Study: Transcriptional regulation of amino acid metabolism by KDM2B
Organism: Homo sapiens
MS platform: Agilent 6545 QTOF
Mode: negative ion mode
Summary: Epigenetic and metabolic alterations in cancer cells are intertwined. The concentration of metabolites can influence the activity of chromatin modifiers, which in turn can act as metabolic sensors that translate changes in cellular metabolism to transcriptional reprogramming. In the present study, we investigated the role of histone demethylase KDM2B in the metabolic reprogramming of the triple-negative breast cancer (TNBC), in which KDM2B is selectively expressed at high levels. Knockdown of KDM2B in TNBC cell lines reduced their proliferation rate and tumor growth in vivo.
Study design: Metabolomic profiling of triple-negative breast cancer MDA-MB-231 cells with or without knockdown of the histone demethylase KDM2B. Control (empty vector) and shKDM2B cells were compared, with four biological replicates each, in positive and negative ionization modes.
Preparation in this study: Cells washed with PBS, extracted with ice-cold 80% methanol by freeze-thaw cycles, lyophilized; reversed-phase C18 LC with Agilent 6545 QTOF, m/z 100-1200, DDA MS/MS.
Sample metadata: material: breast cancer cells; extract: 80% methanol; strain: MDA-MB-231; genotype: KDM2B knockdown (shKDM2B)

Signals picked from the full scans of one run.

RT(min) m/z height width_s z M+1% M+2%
4.12 432.108 4.4e5 5 1 18 4
4.15 326.125 8.1e5 8 1 17 2
4.15 173.045 3.7e5 5 - - -
4.32 201.124 2.2e6 4 1 10 -
4.35 235.108 5.0e5 4 1 11 -
4.42 231.135 5.0e5 4 1 11 -
4.51 259.130 1.7e6 4 1 12 -
4.53 91.002 3.9e6 800 - - -
4.53 218.103 5.3e7 4 1 10 1
4.53 437.214 5.0e6 3 1 19 4
4.53 254.080 3.4e6 4 1 11 31
4.53 378.945 5.3e5 5 1 12 95
4.53 316.080 4.0e5 4 - - -
4.53 281.099 3.8e5 4 1 10 -
4.54 286.091 7.0e5 4 1 10 -
4.54 244.099 4.0e5 4 - - -
4.57 245.114 8.6e5 4 1 12 -
4.87 251.104 5.1e5 4 1 14 -
4.92 195.031 8.7e5 229 - - -
4.99 117.054 3.9e5 5 - - -
5.02 203.082 1.2e7 4 1 12 -
5.02 407.172 1.8e6 4 1 22 3
5.02 249.088 5.8e5 4 1 11 -
5.02 239.059 5.6e5 4 1 13 30
5.03 271.070 5.9e5 5 1 12 -
5.04 145.050 1.1e6 5 1 7 -
5.12 197.807 5.5e5 33 - - -
5.12 195.810 4.4e5 34 - - -
5.16 235.108 5.9e5 4 1 14 -
5.21 181.050 1.7e6 4 1 11 -
5.25 265.119 6.4e5 4 1 13 1
5.36 293.115 9.4e5 4 1 15 2
5.37 279.098 4.3e5 5 1 14 -
5.38 190.054 1.8e6 5 1 7 5
5.50 375.171 4.4e5 4 1 15 4
5.59 176.038 2.6e6 4 - - -
5.59 229.155 1.2e6 4 1 12 -
5.64 342.088 2.2e6 4 1 12 4
5.64 332.059 5.4e5 4 1 11 33
5.81 129.055 1.9e7 6 1 7 1
5.86 333.092 8.8e5 4 1 18 5
5.92 259.130 5.2e5 4 - - -
6.03 96.968 5.7e5 7 - - -
6.04 178.050 2.8e6 4 1 10 1
6.19 165.018 7.4e5 5 1 8 -
6.22 129.055 2.1e7 6 1 7 1
6.23 96.959 5.9e5 244 - - -
6.24 96.968 5.8e5 10 - - -
6.33 440.133 3.5e6 4 1 20 3
6.33 219.562 8.4e5 4 2 19 -
6.40 263.140 8.0e5 4 1 16 1
6.42 232.119 5.7e5 4 1 10 -
6.49 121.028 7.5e5 5 1 9 -
6.68 192.066 4.1e6 4 1 10 -
6.74 243.171 5.5e5 4 1 11 -
6.76 187.006 7.3e5 6 - - -
6.78 159.065 5.9e5 5 1 8 -
6.80 327.135 1.6e6 4 1 22 2
6.95 455.098 6.9e5 5 1 18 3
7.14 243.171 1.1e6 4 1 12 -
7.15 165.018 7.5e5 4 1 9 -
7.23 238.072 3.7e5 25 1 12 -
7.29 212.978 1.3e6 9 1 5 -
7.29 168.988 1.8e6 9 1 4 -
7.78 333.092 1.2e7 4 1 18 4
7.78 289.102 1.0e7 4 1 17 5
7.78 667.190 7.5e5 4 1 36 12
7.78 355.073 4.0e5 4 1 17 -
7.79 369.069 1.1e6 5 1 17 38
7.79 219.027 9.6e5 88 - - -
7.80 204.017 3.9e5 115 - - -
7.83 405.251 2.1e6 4 1 24 3
7.91 277.156 1.7e6 4 1 15 1
8.05 277.156 3.7e5 4 1 14 2
8.06 209.045 1.7e6 4 1 11 -
8.21 138.019 4.4e5 5 1 6 -
8.46 202.108 7.3e5 5 - - -
8.47 173.081 1.6e6 6 1 9 -
8.55 357.215 5.6e5 4 1 17 -
8.67 171.065 2.3e6 4 1 8 -
8.72 371.230 5.9e5 4 1 20 -
8.73 236.093 3.9e5 5 - - -
8.74 759.182 4.1e5 4 1 36 17
8.81 333.092 1.2e6 4 1 17 -
8.92 121.028 1.1e6 5 1 8 -
9.02 137.023 4.2e5 5 - - -
9.07 379.097 3.7e5 5 1 20 -
9.17 442.267 4.2e5 4 1 21 3
9.23 144.065 5.4e5 5 - - -
9.25 379.097 2.4e6 5 1 19 4
9.28 759.182 8.5e5 5 1 36 17
9.33 640.177 5.1e5 12 1 33 11
9.38 513.156 4.1e5 6 1 26 3
9.41 343.139 9.5e5 4 1 17 -
9.55 343.089 4.7e5 6 1 18 36
9.55 307.113 1.9e7 5 1 16 4
9.55 351.102 4.0e6 5 1 17 -
9.55 229.134 7.9e5 5 1 15 -
9.58 379.097 7.1e5 6 1 20 -
9.70 174.955 8.0e5 661 - - -
9.84 333.092 8.9e5 4 1 17 -
9.89 553.273 4.2e5 4 1 30 6
9.96 187.096 4.6e6 6 1 10 -
10.06 353.049 3.2e7 5 1 21 4
10.06 421.037 5.1e5 5 1 23 9
10.12 171.102 4.7e5 7 1 10 -
10.16 454.112 1.5e7 4 1 22 8
10.16 476.093 3.8e5 4 1 21 9
10.16 490.088 3.7e5 4 1 25 40
10.19 96.959 4.5e5 13 - - -
10.23 194.045 4.9e5 4 - - -
10.44 454.112 8.2e5 5 1 21 8
10.46 96.968 4.5e5 16 - - -
10.48 96.959 4.5e5 10 - - -
10.52 298.943 2.4e6 5 1 4 -
10.78 454.112 1.1e6 5 1 20 7
10.78 214.144 6.1e5 4 1 12 -
10.83 365.118 5.7e5 4 1 18 -
10.86 264.991 6.7e5 35 - - -
10.87 308.998 4.3e5 115 - - -
10.89 96.968 4.8e5 25 - - -
10.94 454.112 2.7e7 5 1 22 7
10.95 476.093 6.6e5 5 1 21 6
10.95 333.092 4.9e5 4 1 20 -
10.95 296.998 3.7e5 22 1 8 -
11.06 201.113 6.7e5 5 1 11 -
11.10 365.118 1.3e6 5 1 18 -
11.10 265.108 4.5e5 6 1 15 -
11.25 201.113 1.8e6 5 1 11 -
11.28 96.968 4.5e5 266 - - -
11.37 723.429 1.2e6 4 1 36 10
11.39 365.118 7.6e5 5 1 18 -
11.41 341.004 4.7e5 90 1 9 -
11.41 373.011 4.4e5 149 - - -
11.77 291.007 4.6e5 21 - - -
11.90 228.160 3.6e6 5 1 13 1
11.94 418.234 5.1e5 4 1 23 4
12.00 259.001 3.9e5 15 - - -
12.03 256.985 5.8e5 11 1 7 -
12.19 173.117 5.7e5 5 - - -
12.27 362.173 4.1e5 4 1 19 3
12.33 405.017 3.7e5 123 - - -
12.36 215.128 1.6e6 5 - - -
12.41 401.088 4.4e5 4 1 20 -
12.52 514.285 1.1e6 4 1 29 4
12.53 357.061 6.2e5 4 1 23 -
12.55 314.988 7.5e5 7 1 6 -
12.57 251.128 6.6e5 4 1 12 -
12.58 193.086 1.2e6 5 1 12 -
12.63 274.976 3.7e5 4 - - -
12.66 881.526 9.1e5 4 1 51 15
12.67 251.092 1.2e6 6 1 14 -
12.67 207.102 9.7e5 6 1 11 -
12.76 253.145 7.4e5 4 1 17 -
12.88 391.001 4.0e5 110 1 11 -
12.89 242.176 3.7e7 4 1 14 1
12.89 278.153 1.1e6 4 1 14 30
12.89 310.164 7.8e5 4 1 16 -
12.90 423.008 3.7e5 120 - - -
12.95 881.526 2.1e6 5 1 47 14
13.19 420.252 3.2e7 5 1 25 4
13.19 374.245 5.7e6 5 1 23 3
13.19 410.222 2.6e6 5 1 21 31
13.19 795.504 3.9e5 4 1 42 11
13.32 229.144 2.2e6 4 1 13 -
13.52 239.128 4.8e5 5 1 16 -
13.66 309.171 1.0e6 4 1 16 -
13.68 293.176 1.1e6 4 1 17 2
13.75 256.192 4.4e5 4 1 15 -
13.78 375.053 1.8e6 4 1 14 5
13.79 329.047 5.4e5 4 1 17 21
13.82 293.176 7.2e5 4 1 18 -
13.84 315.182 7.3e5 4 1 23 -
13.85 224.092 5.6e5 5 1 13 -
13.97 194.082 9.0e5 4 - - -
14.15 243.160 3.0e6 5 1 13 1
14.23 405.099 9.1e5 5 1 23 -
14.23 514.285 7.9e5 5 1 30 -
14.34 285.126 7.1e5 6 1 14 -
14.51 270.207 8.0e5 4 1 16 -
14.57 349.072 1.1e7 4 1 21 3
14.57 395.077 1.6e6 4 1 22 -
14.71 179.009 4.4e5 4 1 7 -
14.78 327.164 4.0e5 5 1 19 -
14.79 266.104 4.4e5 4 1 14 -
14.87 257.176 7.2e5 4 1 15 -
14.87 481.131 4.4e5 5 1 33 -
14.94 365.067 4.7e5 5 1 21 -
14.95 347.093 8.6e5 4 1 20 -
14.97 387.287 6.8e5 4 1 23 3
15.11 277.181 8.9e5 4 1 17 -
15.17 233.155 4.0e5 4 1 17 -
15.19 425.104 2.1e7 4 1 28 4
15.21 277.050 5.9e5 164 - - -
15.28 277.192 9.7e6 4 1 17 1
15.28 323.198 2.3e6 4 1 18 2
15.28 234.186 1.0e6 4 1 16 -
15.28 313.170 9.8e5 4 1 16 31
15.31 275.165 9.3e5 4 1 19 -
15.48 221.155 1.7e6 4 1 15 1
15.49 271.192 6.8e5 4 1 16 -
15.53 423.124 7.6e5 4 1 27 -
15.58 469.094 4.2e5 6 1 28 7
15.64 363.088 5.2e5 4 1 23 -
15.69 305.187 1.8e6 5 1 18 2
15.69 501.135 7.7e5 5 1 37 7
15.69 351.193 4.9e5 4 1 21 -
15.96 250.145 4.9e5 4 - - -
15.99 269.213 8.0e5 5 1 17 -
16.04 285.207 5.4e5 4 1 16 -
16.15 271.228 9.1e5 7 1 18 2
16.16 265.148 9.7e6 6 1 13 4
16.21 276.161 4.5e5 4 1 17 -
16.24 415.319 3.8e5 4 1 23 -
16.40 243.196 4.9e5 4 1 14 -
16.47 297.153 1.5e6 16 1 17 4
16.50 269.213 4.8e5 4 1 18 -
16.74 309.174 8.9e5 6 1 15 -
16.74 269.213 5.9e5 3 1 18 -
16.75 377.200 5.7e5 3 1 18 4
16.90 279.163 4.8e5 7 1 17 5
16.91 257.212 5.8e5 4 1 16 -
16.97 297.244 5.8e5 7 1 23 -
17.02 353.200 4.1e5 7 1 17 5
17.02 269.213 1.0e6 4 1 17 -
17.02 299.259 5.2e5 10 1 20 -
17.18 311.169 3.2e6 18 1 18 5
17.37 271.228 2.5e6 4 1 18 1
17.54 540.332 6.8e5 5 1 30 5
17.54 566.345 3.7e5 5 1 29 6
17.62 293.179 2.1e6 8 1 14 4
17.65 271.228 1.2e6 4 1 17 2
17.65 297.243 3.7e5 4 1 21 -
17.78 473.282 3.6e5 15 - - -
17.79 285.244 4.1e5 4 1 20 -
17.86 326.188 5.0e5 22 - - -
17.89 325.185 2.6e6 22 - - -
17.89 581.528 5.1e5 24 - - -
17.91 297.243 6.2e5 4 1 21 -
18.07 535.387 1.7e6 67 - - -
18.10 457.372 9.1e5 46 1 31 -
18.10 549.401 5.8e5 62 - - -
18.13 536.390 5.7e5 69 - - -
18.15 609.557 4.9e5 29 - - -
18.23 299.259 1.9e6 4 1 20 2
18.32 283.264 5.5e5 8 1 20 -
18.51 177.018 5.4e5 256 - - -
18.60 191.034 6.4e5 45 - - -
18.60 339.200 3.7e5 12 1 16 6
18.62 119.031 5.1e5 48 - - -
18.63 190.037 5.0e5 45 - - -
18.64 246.062 5.8e5 39 - - -
18.64 274.061 3.8e5 39 - - -
18.67 234.045 8.6e5 38 - - -
18.67 321.057 3.7e5 41 - - -
18.69 276.054 1.8e6 44 - - -
18.70 205.013 7.8e6 39 1 3 -
18.70 204.017 5.4e6 40 - - -
18.70 105.016 2.4e6 44 - - -
18.70 232.047 2.3e6 44 - - -
18.70 233.043 1.9e6 41 - - -
18.70 174.955 1.9e6 64 - - -
18.70 248.024 1.6e6 35 - - -
18.70 203.020 1.4e6 38 - - -
18.70 277.050 1.3e6 38 - - -
18.70 231.050 1.2e6 45 - - -
18.70 104.019 1.1e6 46 - - -
18.70 158.011 9.0e5 39 - - -
18.70 320.061 6.3e5 41 - - -
18.70 247.028 6.2e5 32 - - -
18.70 176.022 4.9e5 218 - - -
18.70 150.025 4.7e5 48 - - -
18.70 290.070 4.7e5 33 - - -
18.70 319.064 4.5e5 41 - - -
18.71 218.031 5.1e6 47 - - -
18.71 219.027 4.7e6 45 1 23 -
18.71 249.020 1.7e6 34 - - -
18.71 151.021 9.8e5 47 - - -
18.71 235.041 8.3e5 40 - - -
18.71 131.012 5.8e5 42 1 15 30
18.72 275.057 1.1e6 42 - - -
18.72 236.041 4.3e5 40 - - -
18.72 188.039 3.9e5 38 - - -
18.73 174.023 6.6e5 43 - - -
18.73 189.035 3.8e5 38 - - -
18.74 159.007 1.3e6 39 - - -
18.74 130.016 4.4e5 41 - - -
18.77 221.025 1.1e6 46 - - -
18.78 140.993 4.1e5 67 - - -
18.80 217.034 2.2e6 47 - - -
18.81 263.034 2.7e6 49 - - -
18.83 304.052 3.7e5 49 - - -
18.84 262.038 4.0e6 49 - - -
18.84 261.042 2.5e6 50 - - -
18.84 305.049 8.5e5 53 - - -
18.84 260.046 7.9e5 48 - - -
18.84 307.041 7.4e5 48 - - -
18.84 216.038 5.8e5 48 - - -
18.85 179.014 4.4e5 34 - - -
18.88 306.045 1.2e6 51 - - -
19.71 96.959 2.6e6 61 - - -
20.00 180.899 8.1e5 64 - - -
20.00 102.947 5.4e5 58 - - -
20.02 146.937 3.1e6 60 - - -
20.03 190.928 6.4e6 61 1 3 6
20.04 136.908 3.8e5 64 - - -
20.05 188.932 4.0e5 60 - - -
20.10 336.859 8.2e5 47 - - -
20.10 195.031 8.1e5 128 - - -
20.24 235.926 1.3e6 171 - - -
20.35 211.873 7.1e5 64 - - -
20.35 213.871 4.4e5 64 - - -
20.48 221.902 4.6e5 89 - - -
